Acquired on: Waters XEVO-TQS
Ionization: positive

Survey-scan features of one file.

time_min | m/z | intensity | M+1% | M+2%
7.71 | 245.771 | 5.1e7 | - | -
7.71 | 394.738 | 4.5e7 | - | -
7.71 | 245.579 | 4.3e7 | - | -
7.73 | 126.308 | 1.3e8 | - | -
7.73 | 256.206 | 1.3e8 | - | -
7.73 | 255.438 | 1.3e8 | - | -
7.73 | 344.358 | 8.3e7 | - | -
7.73 | 97.945 | 7.8e7 | - | -
7.73 | 166.642 | 7.5e7 | - | -
7.73 | 97.753 | 7.3e7 | - | -
7.73 | 167.282 | 6.5e7 | - | -
7.73 | 81.107 | 4.9e7 | - | -
7.73 | 246.027 | 4.7e7 | - | -
7.73 | 334.884 | 3.8e7 | - | -
7.73 | 474.306 | 3.7e7 | - | -
7.75 | 166.962 | 9.0e7 | - | -
7.75 | 167.090 | 8.8e7 | - | -
7.75 | 166.898 | 8.6e7 | - | -
7.75 | 167.026 | 8.5e7 | - | -
7.75 | 167.154 | 8.5e7 | - | -
7.75 | 166.834 | 8.3e7 | - | -
7.75 | 255.374 | 8.1e7 | - | -
7.75 | 167.218 | 7.8e7 | - | -
7.75 | 166.706 | 7.7e7 | - | -
7.75 | 166.578 | 6.2e7 | - | -
7.75 | 98.266 | 5.3e7 | - | -
7.75 | 474.498 | 5.0e7 | - | -
7.75 | 334.820 | 3.9e7 | - | -
7.77 | 215.234 | 1.3e8 | - | -
7.77 | 166.770 | 8.0e7 | - | -
7.77 | 166.514 | 5.8e7 | - | -
7.77 | 245.835 | 4.7e7 | - | -
7.77 | 81.811 | 4.6e7 | - | -
7.77 | 394.546 | 4.2e7 | - | -
7.77 | 97.497 | 3.8e7 | - | -
7.77 | 256.398 | 3.7e7 | - | -
7.78 | 126.372 | 9.9e7 | - | -
7.78 | 345.062 | 9.7e7 | - | -
7.78 | 246.091 | 4.6e7 | - | -
7.78 | 394.674 | 4.5e7 | - | -
7.78 | 394.482 | 4.1e7 | - | -
7.78 | 215.362 | 3.4e7 | - | -
7.80 | 245.963 | 5.3e7 | - | -
7.80 | 81.299 | 5.1e7 | - | -
7.80 | 245.707 | 4.9e7 | - | -
7.80 | 245.899 | 4.9e7 | - | -
7.80 | 245.515 | 4.3e7 | - | -
7.82 | 245.643 | 4.7e7 | - | -
7.86 | 125.412 | 6.3e7 | - | -
7.86 | 214.338 | 5.5e7 | - | -
7.88 | 214.658 | 1.3e8 | - | -
7.88 | 215.106 | 1.3e8 | - | -
7.88 | 98.009 | 7.6e7 | - | -
7.90 | 245.451 | 3.2e7 | - | -
7.94 | 408.949 | 3.9e7 | - | -
8.13 | 759.595 | 3.0e7 | - | -
8.24 | 759.595 | 2.8e7 | - | -
8.34 | 832.818 | 2.7e7 | - | -
8.55 | 832.946 | 2.9e7 | - | -
8.64 | 833.074 | 2.7e7 | - | -
8.74 | 686.435 | 2.6e7 | - | -
8.76 | 760.299 | 2.5e7 | - | -
8.76 | 536.269 | 2.5e7 | - | -
8.85 | 535.821 | 2.5e7 | - | -
8.89 | 240.138 | 2.4e7 | - | -
8.91 | 327.394 | 2.5e7 | - | -
8.93 | 459.775 | 2.8e7 | - | -
8.93 | 513.801 | 2.6e7 | - | -
8.98 | 240.330 | 2.8e7 | - | -
8.98 | 240.266 | 2.6e7 | - | -
9.00 | 487.749 | 2.6e7 | - | -
9.02 | 240.074 | 2.4e7 | - | -
9.06 | 831.602 | 2.6e7 | - | -
9.12 | 535.821 | 2.6e7 | - | -
9.19 | 327.394 | 2.5e7 | - | -
9.19 | 240.266 | 2.4e7 | - | -
9.21 | 326.433 | 2.6e7 | - | -
9.23 | 409.525 | 2.8e7 | - | -
9.33 | 832.754 | 2.6e7 | - | -
9.35 | 832.690 | 2.4e7 | - | -
9.36 | 487.749 | 2.6e7 | - | -
9.52 | 173.236 | 6.0e7 | - | -
9.52 | 173.044 | 5.9e7 | - | -
9.52 | 173.300 | 5.9e7 | - | -
9.52 | 172.980 | 5.7e7 | - | -
9.52 | 173.364 | 5.5e7 | - | -
9.52 | 173.428 | 4.5e7 | - | -
9.52 | 173.493 | 2.5e7 | - | -
9.52 | 327.394 | 2.4e7 | - | -
9.56 | 173.108 | 6.0e7 | - | -
9.56 | 172.660 | 4.0e7 | - | -
9.57 | 173.172 | 6.2e7 | - | -
9.57 | 172.852 | 5.2e7 | - | -
9.57 | 172.724 | 5.1e7 | - | -
9.57 | 172.788 | 5.0e7 | - | -
9.59 | 172.916 | 5.3e7 | - | -
9.67 | 686.435 | 2.5e7 | - | -
9.71 | 409.525 | 2.8e7 | - | -
9.78 | 714.534 | 2.9e7 | - | -
9.78 | 585.173 | 2.4e7 | - | -
